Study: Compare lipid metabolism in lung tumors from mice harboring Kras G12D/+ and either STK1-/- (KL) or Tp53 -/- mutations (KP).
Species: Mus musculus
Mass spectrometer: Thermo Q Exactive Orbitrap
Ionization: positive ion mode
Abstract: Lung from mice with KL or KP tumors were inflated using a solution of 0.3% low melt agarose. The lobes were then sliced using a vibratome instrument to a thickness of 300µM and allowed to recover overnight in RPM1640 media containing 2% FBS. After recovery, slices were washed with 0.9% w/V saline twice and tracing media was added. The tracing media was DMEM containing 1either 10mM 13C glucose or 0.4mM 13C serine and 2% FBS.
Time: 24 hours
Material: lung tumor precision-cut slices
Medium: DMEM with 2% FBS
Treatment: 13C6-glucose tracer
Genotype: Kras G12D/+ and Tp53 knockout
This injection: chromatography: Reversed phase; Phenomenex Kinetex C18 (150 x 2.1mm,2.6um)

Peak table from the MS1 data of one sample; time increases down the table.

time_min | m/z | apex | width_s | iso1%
10.56 | 540.528 | 1.1e6 | 5 | 45
10.56 | 550.562 | 1.0e6 | 4 | 31
10.56 | 701.505 | 9.5e5 | 5 | 41
10.56 | 530.495 | 8.2e5 | 5 | -
10.56 | 542.535 | 7.8e5 | 5 | 55
10.56 | 723.487 | 7.7e5 | 5 | 33
10.56 | 533.505 | 6.5e5 | 5 | -
10.56 | 545.545 | 5.5e5 | 5 | -
10.56 | 552.568 | 5.5e5 | 5 | 29
10.57 | 712.511 | 2.4e6 | 5 | 36
10.57 | 538.522 | 1.6e6 | 5 | 35
10.57 | 546.548 | 1.3e6 | 5 | 50
10.57 | 548.555 | 1.2e6 | 5 | 42
10.57 | 544.542 | 9.0e5 | 5 | -
10.57 | 866.562 | 5.7e5 | 5 | 47
10.57 | 531.498 | 5.2e5 | 5 | -
10.57 | 728.565 | 4.8e5 | 6 | 49
10.58 | 623.385 | 1.6e6 | 5 | 40
10.58 | 860.542 | 1.3e6 | 5 | 54
10.58 | 680.521 | 9.7e5 | 5 | 39
10.58 | 671.502 | 7.8e5 | 5 | -
10.58 | 566.453 | 7.0e5 | 5 | 33
10.59 | 819.499 | 7.9e5 | 5 | 53
10.60 | 814.543 | 2.1e6 | 5 | 41
10.60 | 720.516 | 1.9e6 | 6 | 34
10.60 | 786.527 | 1.0e6 | 5 | 50
10.60 | 621.375 | 9.3e5 | 6 | 39
10.60 | 723.526 | 7.1e5 | 5 | 51
10.60 | 777.505 | 2.4e6 | 5 | 32
10.60 | 836.542 | 1.6e6 | 5 | -
10.60 | 759.495 | 1.1e6 | 4 | 47
10.60 | 783.525 | 8.7e5 | 5 | 37
10.60 | 719.568 | 6.8e5 | 6 | 45
10.60 | 769.499 | 6.7e5 | 7 | -
10.60 | 763.510 | 4.8e5 | 6 | -
10.60 | 812.526 | 4.6e5 | 8 | 43
10.61 | 809.516 | 1.6e6 | 7 | 44
10.61 | 826.542 | 1.4e6 | 6 | -
10.61 | 647.502 | 9.2e5 | 5 | 53
10.61 | 750.613 | 7.5e5 | 7 | -
10.61 | 819.516 | 4.9e5 | 6 | 43
10.62 | 812.543 | 2.4e6 | 6 | 48
10.62 | 817.498 | 1.1e6 | 6 | 50
10.62 | 843.514 | 8.0e5 | 12 | 47
10.62 | 801.535 | 7.2e5 | 6 | 44
10.62 | 831.498 | 6.1e5 | 6 | 44
10.62 | 842.562 | 5.1e5 | 5 | 49
10.62 | 823.518 | 4.7e5 | 5 | -
10.63 | 795.516 | 1.7e6 | 6 | 53
10.63 | 703.500 | 1.1e6 | 5 | 44
10.63 | 818.563 | 9.7e5 | 6 | 56
10.63 | 735.563 | 8.8e5 | 7 | 52
10.63 | 746.600 | 7.8e5 | 7 | 51
10.63 | 829.553 | 4.6e5 | 8 | 49
10.64 | 700.490 | 1.9e6 | 6 | 38
10.64 | 711.495 | 9.9e5 | 5 | 41
10.64 | 748.606 | 8.7e5 | 7 | 44
10.64 | 747.516 | 8.4e5 | 5 | 39
10.64 | 729.504 | 7.6e5 | 5 | 49
10.65 | 771.516 | 4.0e6 | 5 | 44
10.65 | 793.497 | 2.1e6 | 4 | 46
10.65 | 777.535 | 6.5e5 | 5 | 35
10.65 | 781.532 | 5.7e5 | 14 | -
10.66 | 794.562 | 1.6e6 | 5 | 37
10.66 | 760.556 | 4.9e5 | 6 | -
10.66 | 932.593 | 4.7e5 | 6 | 51
10.67 | 683.513 | 8.9e5 | 11 | -
10.67 | 778.522 | 1.9e6 | 16 | -
10.67 | 685.520 | 9.7e5 | 11 | -
10.67 | 876.520 | 8.4e5 | 5 | 50
10.67 | 684.516 | 7.6e5 | 10 | -
10.67 | 686.523 | 7.0e5 | 7 | -
10.67 | 691.539 | 5.5e5 | 7 | -
10.68 | 743.482 | 2.3e6 | 4 | 40
10.68 | 908.594 | 1.4e6 | 6 | -
10.68 | 687.527 | 8.4e5 | 11 | 64
10.69 | 608.463 | 2.1e6 | 6 | 38
10.69 | 558.516 | 9.7e5 | 7 | -
10.69 | 749.502 | 8.0e5 | 4 | -
10.69 | 572.563 | 7.8e5 | 5 | -
10.69 | 850.249 | 6.3e5 | 5 | 67
10.69 | 573.567 | 4.9e5 | 5 | -
10.70 | 562.530 | 2.5e6 | 7 | -
10.70 | 727.520 | 2.4e6 | 6 | -
10.70 | 566.543 | 2.0e6 | 6 | -
10.70 | 664.490 | 1.2e6 | 6 | 38
10.70 | 884.588 | 9.1e5 | 10 | 45
10.70 | 568.550 | 8.8e5 | 6 | 45
10.70 | 559.520 | 8.6e5 | 6 | -
10.70 | 574.570 | 8.6e5 | 5 | -
10.70 | 1430.834 | 8.2e5 | 6 | 75
10.70 | 578.584 | 6.9e5 | 6 | 33
10.70 | 750.505 | 6.6e5 | 7 | 62
10.70 | 737.554 | 6.2e5 | 4 | -
10.70 | 575.573 | 5.8e5 | 5 | -
10.70 | 570.557 | 5.7e5 | 6 | -
10.70 | 739.560 | 4.6e5 | 5 | 67
10.71 | 744.546 | 4.2e6 | 6 | 36
10.71 | 564.537 | 2.6e6 | 6 | 46
10.71 | 905.513 | 2.6e6 | 4 | 49
10.71 | 766.521 | 1.7e6 | 7 | 51
10.71 | 741.536 | 1.4e6 | 6 | 48
10.71 | 667.500 | 1.1e6 | 5 | 46
10.71 | 756.585 | 9.6e5 | 6 | 50
10.71 | 576.577 | 9.0e5 | 5 | 45
10.72 | 838.558 | 2.6e6 | 9 | 53
10.72 | 560.523 | 1.7e6 | 6 | -
10.72 | 561.526 | 1.2e6 | 6 | -
10.72 | 827.549 | 1.0e6 | 12 | 45
10.72 | 771.551 | 8.7e5 | 5 | -
10.72 | 725.512 | 8.3e5 | 16 | -
10.72 | 908.523 | 8.3e5 | 4 | 47
10.72 | 556.510 | 7.0e5 | 6 | -
10.72 | 791.529 | 6.5e5 | 5 | -
10.72 | 569.217 | 5.8e5 | 4 | -
10.73 | 803.520 | 4.0e6 | 6 | 45
10.73 | 909.587 | 2.6e6 | 5 | 36
10.73 | 821.531 | 2.3e6 | 5 | 44
10.73 | 750.563 | 1.9e6 | 6 | 49
10.73 | 809.540 | 1.8e6 | 5 | 41
10.73 | 785.510 | 1.6e6 | 6 | 56
10.73 | 892.561 | 1.6e6 | 5 | 55
10.73 | 636.545 | 1.5e6 | 5 | -
10.73 | 563.533 | 1.4e6 | 6 | -
10.73 | 1204.332 | 1.4e6 | 31 | 74
10.73 | 753.515 | 1.3e6 | 5 | 49
10.73 | 844.578 | 1.3e6 | 5 | 44
10.73 | 728.524 | 9.8e5 | 6 | -
10.73 | 777.572 | 7.8e5 | 10 | 70
10.73 | 567.547 | 7.1e5 | 6 | -
10.73 | 557.513 | 6.8e5 | 6 | -
10.73 | 806.528 | 6.7e5 | 4 | -
10.73 | 630.525 | 6.0e5 | 5 | 57
10.73 | 1766.054 | 6.0e5 | 4 | 76
10.74 | 746.531 | 2.4e6 | 5 | 32
10.74 | 775.566 | 1.8e6 | 11 | -
10.74 | 753.573 | 1.7e6 | 5 | 74
10.74 | 634.538 | 1.1e6 | 8 | 54
10.74 | 749.550 | 1.0e6 | 5 | 47
10.74 | 774.618 | 9.9e5 | 9 | -
10.74 | 724.509 | 9.4e5 | 6 | -
10.74 | 898.581 | 7.9e5 | 4 | 44
10.74 | 804.538 | 7.8e5 | 14 | -
10.74 | 632.532 | 7.4e5 | 9 | -
10.74 | 917.615 | 7.1e5 | 5 | -
10.74 | 896.575 | 6.7e5 | 5 | 75
10.74 | 587.502 | 5.0e5 | 4 | -
10.74 | 759.596 | 5.0e5 | 6 | -
10.74 | 1441.992 | 4.9e5 | 4 | -
10.74 | 913.601 | 1.1e6 | 5 | 51
10.74 | 797.531 | 6.4e5 | 5 | 63
10.74 | 688.489 | 5.9e5 | 5 | 53
10.74 | 761.510 | 4.7e5 | 5 | -
10.75 | 861.587 | 1.9e6 | 6 | 40
10.75 | 844.560 | 1.4e6 | 6 | 56
10.75 | 1742.054 | 9.2e5 | 5 | 87
10.75 | 888.598 | 8.9e5 | 7 | -
10.75 | 867.608 | 7.6e5 | 6 | -
10.75 | 848.575 | 6.5e5 | 6 | 54
10.76 | 729.515 | 4.6e6 | 5 | 40
10.76 | 773.615 | 2.1e6 | 10 | -
10.76 | 755.520 | 1.9e6 | 5 | 59
10.76 | 889.601 | 1.8e6 | 5 | -
10.76 | 1694.055 | 1.4e6 | 5 | 98
10.76 | 634.479 | 1.2e6 | 5 | 35
10.76 | 790.558 | 1.1e6 | 4 | -
10.76 | 814.559 | 7.3e5 | 5 | 56
10.76 | 733.528 | 6.6e5 | 6 | -
10.76 | 895.621 | 6.4e5 | 6 | -
10.76 | 743.529 | 6.2e5 | 4 | -
10.76 | 785.539 | 6.1e5 | 5 | -
10.76 | 869.614 | 6.1e5 | 5 | -
10.76 | 734.532 | 6.0e5 | 5 | -
10.76 | 637.489 | 5.8e5 | 5 | 48
10.76 | 768.598 | 5.3e5 | 6 | -
10.77 | 868.561 | 3.3e6 | 6 | 52
10.77 | 612.545 | 3.2e6 | 5 | 42
10.77 | 881.513 | 2.6e6 | 6 | -
10.77 | 865.551 | 2.3e6 | 5 | 48
10.77 | 882.578 | 2.3e6 | 6 | -
10.77 | 610.538 | 2.3e6 | 9 | 62
10.77 | 709.529 | 1.8e6 | 6 | 57
10.77 | 737.510 | 1.8e6 | 4 | 26
10.77 | 857.514 | 1.8e6 | 7 | 49
10.77 | 779.524 | 1.4e6 | 15 | -
10.77 | 606.525 | 1.1e6 | 5 | -
10.77 | 555.292 | 8.4e5 | 6 | 29
10.77 | 758.568 | 5.5e5 | 9 | 51
10.77 | 871.547 | 5.3e5 | 4 | -
10.77 | 779.551 | 5.1e5 | 4 | -
10.78 | 885.587 | 4.3e6 | 6 | 43
10.78 | 774.562 | 3.4e6 | 16 | -
10.78 | 614.552 | 2.4e6 | 6 | 45
10.78 | 1184.769 | 2.1e6 | 5 | 74
10.78 | 891.607 | 1.7e6 | 6 | 49
10.78 | 608.532 | 1.6e6 | 5 | 61
10.78 | 773.531 | 1.5e6 | 4 | -
10.78 | 1718.056 | 1.5e6 | 5 | 99
10.78 | 872.575 | 1.4e6 | 5 | 61
10.78 | 616.559 | 1.4e6 | 9 | 34
10.78 | 713.542 | 1.3e6 | 6 | 52
10.78 | 853.538 | 9.6e5 | 3 | -
10.78 | 607.529 | 8.2e5 | 6 | -
10.78 | 888.573 | 7.7e5 | 4 | 66
10.78 | 865.600 | 6.3e5 | 5 | 70
10.78 | 894.593 | 5.9e5 | 5 | 38
10.78 | 863.593 | 5.5e5 | 6 | 73
10.78 | 1244.753 | 5.2e5 | 6 | 57
10.78 | 1670.056 | 5.0e5 | 4 | 109
10.78 | 735.536 | 5.0e5 | 5 | -
10.78 | 791.685 | 4.9e5 | 10 | -
10.78 | 1736.084 | 4.9e5 | 5 | -
10.78 | 740.519 | 4.6e5 | 5 | -
10.79 | 647.421 | 3.1e6 | 5 | 40
10.79 | 704.511 | 1.6e6 | 8 | -
10.79 | 1202.333 | 1.3e6 | 36 | -
10.79 | 800.579 | 1.2e6 | 8 | 49
10.79 | 890.604 | 9.5e5 | 5 | -
10.79 | 767.594 | 8.7e5 | 7 | -
10.79 | 893.673 | 7.5e5 | 6 | 63
10.79 | 682.458 | 7.1e5 | 4 | 35
10.79 | 934.609 | 6.6e5 | 4 | -
10.79 | 598.555 | 4.7e5 | 20 | -
10.79 | 1699.072 | 4.7e5 | 5 | 113
10.80 | 512.466 | 4.1e6 | 6 | 30
10.80 | 734.569 | 1.3e6 | 15 | -
10.80 | 882.517 | 1.2e6 | 7 | -
10.80 | 665.431 | 1.1e6 | 5 | 47
10.80 | 960.025 | 6.4e5 | 3 | -
10.80 | 739.589 | 6.4e5 | 5 | -
10.80 | 731.621 | 6.0e5 | 5 | -
10.80 | 559.492 | 5.7e5 | 43 | -
10.80 | 729.554 | 5.4e5 | 4 | -
10.80 | 770.531 | 5.0e5 | 10 | -
10.81 | 735.574 | 1.1e6 | 6 | 57
10.81 | 733.569 | 8.2e5 | 5 | -
10.81 | 731.562 | 7.6e5 | 5 | -
10.81 | 732.566 | 5.8e5 | 4 | -
10.81 | 730.558 | 5.3e5 | 5 | -
10.81 | 794.531 | 5.1e5 | 3 | -
10.81 | 728.511 | 4.7e5 | 7 | -
10.81 | 537.487 | 1.4e6 | 5 | 35
10.81 | 638.552 | 1.2e6 | 10 | 54
10.81 | 637.549 | 8.6e5 | 5 | -
10.81 | 1243.751 | 7.0e5 | 10 | -
10.81 | 699.542 | 4.9e5 | 6 | -
10.82 | 801.535 | 3.6e6 | 5 | 41
10.82 | 1203.334 | 1.5e6 | 30 | -
10.82 | 817.497 | 1.2e6 | 4 | 34
10.82 | 828.595 | 1.1e6 | 5 | 61
10.82 | 640.559 | 8.5e5 | 5 | -
10.82 | 832.609 | 8.4e5 | 5 | -
10.82 | 687.542 | 7.1e5 | 6 | 38
10.82 | 540.497 | 7.0e5 | 4 | -
10.82 | 959.522 | 5.1e5 | 8 | -
10.82 | 811.569 | 4.6e5 | 3 | -
10.83 | 815.551 | 2.2e6 | 5 | 40
10.83 | 798.525 | 9.9e5 | 4 | 38
10.83 | 826.590 | 8.6e5 | 5 | 70
10.83 | 1606.040 | 5.4e5 | 4 | 79
10.83 | 824.580 | 4.8e5 | 9 | -
10.84 | 801.551 | 1.5e6 | 4 | 50
10.84 | 929.584 | 1.2e6 | 5 | 48
10.84 | 517.446 | 6.7e5 | 45 | -
10.84 | 798.562 | 6.7e5 | 12 | 48
10.84 | 823.517 | 4.7e5 | 3 | -
10.85 | 926.574 | 2.1e6 | 6 | 53
10.85 | 538.482 | 1.5e6 | 7 | 44
10.85 | 845.589 | 1.3e6 | 5 | 59
10.85 | 650.521 | 1.1e6 | 10 | -
10.85 | 751.529 | 1.1e6 | 5 | -
10.85 | 909.547 | 1.0e6 | 5 | 67
10.85 | 762.565 | 8.8e5 | 7 | -
10.85 | 802.591 | 8.5e5 | 7 | 75
10.85 | 558.414 | 8.2e5 | 8 | -
10.85 | 912.558 | 7.4e5 | 5 | 43
10.85 | 806.603 | 7.2e5 | 5 | 48
10.85 | 759.556 | 7.2e5 | 6 | -
10.85 | 1542.024 | 7.0e5 | 5 | 117
10.85 | 786.615 | 5.3e5 | 6 | -
10.86 | 791.552 | 5.6e6 | 5 | 41
10.86 | 777.536 | 5.0e6 | 5 | 34
10.86 | 774.526 | 2.7e6 | 5 | 25
10.86 | 587.543 | 2.5e6 | 6 | -
10.86 | 828.563 | 1.7e6 | 5 | 39
10.86 | 594.566 | 1.6e6 | 5 | 20
10.86 | 763.569 | 1.3e6 | 6 | -
10.86 | 1548.043 | 9.2e5 | 5 | 71
10.86 | 844.613 | 7.0e5 | 6 | -
10.86 | 1609.056 | 4.8e5 | 5 | 64
10.86 | 633.535 | 4.6e5 | 10 | -
10.87 | 588.546 | 5.0e6 | 5 | 52
10.87 | 767.552 | 4.7e6 | 5 | 37
10.87 | 592.559 | 3.9e6 | 5 | 35
10.87 | 586.539 | 3.6e6 | 6 | -
10.87 | 750.563 | 3.0e6 | 6 | 44
10.87 | 1494.025 | 2.6e6 | 4 | 86
10.87 | 780.595 | 2.4e6 | 6 | 60
10.87 | 1500.045 | 2.4e6 | 4 | 82
10.87 | 584.532 | 2.0e6 | 6 | -
10.87 | 784.609 | 1.9e6 | 5 | -
10.87 | 765.576 | 1.6e6 | 5 | 50
10.87 | 778.590 | 1.6e6 | 5 | 74
10.87 | 585.536 | 1.5e6 | 5 | -
10.87 | 1527.048 | 1.4e6 | 5 | 87
10.87 | 582.525 | 1.4e6 | 5 | 61
10.87 | 776.581 | 1.3e6 | 9 | -
10.87 | 1518.023 | 1.1e6 | 5 | 81
10.87 | 752.533 | 1.1e6 | 4 | -
10.87 | 761.562 | 1.0e6 | 5 | -
10.87 | 806.565 | 9.2e5 | 4 | 42
10.87 | 1521.035 | 9.0e5 | 3 | 88
10.87 | 1533.067 | 8.3e5 | 5 | 74
10.87 | 793.498 | 7.8e5 | 6 | 42
10.87 | 681.427 | 6.0e5 | 4 | -
10.87 | 584.487 | 5.9e5 | 6 | -
10.87 | 617.494 | 5.4e5 | 6 | -
10.87 | 763.606 | 5.3e5 | 5 | -
10.87 | 1511.051 | 5.3e5 | 3 | 142
10.87 | 792.516 | 4.9e5 | 5 | -
10.87 | 1516.006 | 4.8e5 | 6 | -
10.88 | 750.525 | 3.3e6 | 5 | -
10.88 | 612.477 | 1.3e6 | 6 | -
10.88 | 911.604 | 1.1e6 | 7 | -
10.88 | 894.577 | 9.2e5 | 5 | 50
10.88 | 614.484 | 7.6e5 | 6 | -
10.88 | 785.472 | 5.2e5 | 6 | -
10.88 | 795.587 | 5.1e5 | 6 | -
10.88 | 631.538 | 4.8e5 | 9 | -
10.88 | 1506.065 | 7.3e5 | 4 | 68
10.88 | 1632.054 | 7.1e5 | 5 | 111
10.88 | 760.559 | 5.9e5 | 6 | -
10.88 | 793.581 | 5.5e5 | 6 | -
10.89 | 1244.783 | 1.0e6 | 6 | 103
10.89 | 1517.010 | 5.9e5 | 5 | -
10.89 | 533.355 | 5.8e5 | 6 | 56
10.89 | 785.612 | 5.5e5 | 6 | -
10.89 | 769.589 | 5.4e5 | 6 | -
10.89 | 1608.052 | 5.2e5 | 6 | -
10.89 | 792.576 | 5.0e5 | 5 | -
10.89 | 910.539 | 4.8e5 | 6 | -
10.90 | 611.474 | 3.2e6 | 6 | -
10.90 | 769.498 | 2.9e6 | 7 | -
10.90 | 916.599 | 1.7e6 | 4 | 40
10.90 | 862.624 | 1.5e6 | 5 | 61
10.90 | 613.480 | 1.3e6 | 6 | -
10.90 | 734.495 | 1.2e6 | 12 | -
10.90 | 768.516 | 1.2e6 | 4 | 44
10.90 | 615.487 | 1.1e6 | 6 | -
10.90 | 1209.745 | 7.8e5 | 5 | 70
10.90 | 907.530 | 6.9e5 | 9 | 75
10.90 | 912.608 | 6.3e5 | 6 | -
10.91 | 785.541 | 2.2e6 | 5 | 45
10.91 | 761.543 | 1.4e6 | 5 | 47
10.91 | 775.516 | 1.0e6 | 7 | -
10.91 | 693.515 | 9.1e5 | 13 | 47
10.91 | 744.516 | 8.6e5 | 5 | 51
10.91 | 796.548 | 6.7e5 | 5 | 59
10.91 | 712.643 | 4.9e5 | 16 | 48
10.92 | 566.417 | 1.8e6 | 5 | 35
10.92 | 690.505 | 1.5e6 | 12 | 35
10.92 | 811.520 | 1.0e6 | 9 | -
10.92 | 1024.676 | 8.0e5 | 5 | -
10.92 | 1245.818 | 7.7e5 | 5 | -
10.92 | 1251.836 | 7.5e5 | 5 | 47
10.92 | 784.537 | 6.4e5 | 3 | -
10.92 | 640.500 | 4.9e5 | 6 | -
10.93 | 726.505 | 4.4e6 | 5 | 48
10.93 | 892.599 | 4.2e6 | 5 | 46
10.93 | 1249.738 | 1.4e6 | 5 | 74
10.93 | 760.538 | 6.9e5 | 4 | -
10.94 | 634.479 | 4.4e6 | 6 | 40
10.94 | 637.489 | 2.2e6 | 6 | 44
10.94 | 838.558 | 2.2e6 | 4 | 50
10.94 | 649.518 | 2.1e6 | 11 | -
10.94 | 652.528 | 1.3e6 | 10 | 56
10.94 | 683.569 | 1.2e6 | 5 | 39
10.94 | 776.521 | 8.1e5 | 8 | -
10.94 | 714.505 | 7.2e5 | 4 | 45
10.94 | 715.654 | 7.1e5 | 17 | 52
10.94 | 827.551 | 5.7e5 | 5 | -
10.94 | 563.502 | 1.6e6 | 5 | 49
10.94 | 639.496 | 1.1e6 | 6 | -
10.94 | 844.579 | 1.0e6 | 4 | -
10.94 | 679.556 | 9.5e5 | 4 | 44
10.94 | 821.532 | 8.3e5 | 4 | 42
10.94 | 687.582 | 6.7e5 | 4 | -
10.94 | 641.503 | 5.2e5 | 6 | 50
10.94 | 812.524 | 4.6e5 | 8 | -
10.95 | 864.557 | 3.9e6 | 10 | 48
10.95 | 566.512 | 6.8e5 | 6 | 37
10.95 | 868.599 | 6.0e5 | 4 | 42
10.95 | 616.569 | 4.7e5 | 9 | -
10.95 | 716.553 | 4.6e5 | 4 | -
10.96 | 881.584 | 4.3e6 | 11 | 46
10.96 | 731.531 | 4.1e6 | 12 | -
10.96 | 814.558 | 4.1e6 | 5 | 61
10.96 | 757.573 | 3.2e6 | 4 | 40
10.96 | 797.531 | 2.2e6 | 4 | 42
10.96 | 679.706 | 5.4e5 | 3 | -
